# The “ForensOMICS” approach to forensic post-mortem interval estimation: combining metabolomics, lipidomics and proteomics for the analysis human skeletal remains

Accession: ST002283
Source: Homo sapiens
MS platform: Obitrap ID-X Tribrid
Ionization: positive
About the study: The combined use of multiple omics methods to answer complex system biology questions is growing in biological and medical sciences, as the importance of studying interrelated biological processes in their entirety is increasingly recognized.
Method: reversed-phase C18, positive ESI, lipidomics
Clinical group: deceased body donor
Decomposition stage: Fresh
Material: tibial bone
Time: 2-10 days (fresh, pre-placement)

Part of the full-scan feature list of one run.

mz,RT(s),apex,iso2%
699.2576,552,1.3e6,33
698.6099,553,1.7e6,-
845.6487,553,9.7e5,-
973.7909,553,8.2e5,-
668.6116,553,7.1e5,-
813.6210,553,5.7e5,-
995.8335,553,4.1e5,-
761.5482,553,3.2e5,-
832.6659,553,3.1e5,-
500.3806,553,2.9e5,-
766.6561,553,1.2e6,-
870.7272,553,7.8e5,-
988.7818,553,5.2e5,-
894.7389,553,3.9e5,-
861.7378,553,3.1e5,-
552.5730,553,3.0e5,-
911.7331,553,2.8e5,-
970.7724,554,7.2e5,-
960.7394,554,4.9e5,-
806.6493,555,4.5e5,-
1016.8116,555,3.8e5,-
656.5840,555,3.6e5,-
922.6687,555,3.2e5,-
966.7980,555,1.5e6,-
664.5889,555,1.5e6,-
972.7871,555,1.4e6,-
832.7034,555,1.3e6,-
960.8221,555,1.2e6,-
804.6725,555,1.2e6,-
949.7906,555,1.0e6,-
998.8029,555,9.3e5,-
563.0702,555,8.8e5,-
977.8216,555,7.7e5,-
466.4116,555,6.9e5,-
994.8295,555,6.3e5,-
990.7965,555,6.3e5,-
968.8097,555,5.9e5,-
524.7101,555,5.5e5,-
964.7814,555,5.4e5,-
744.6519,555,5.4e5,-
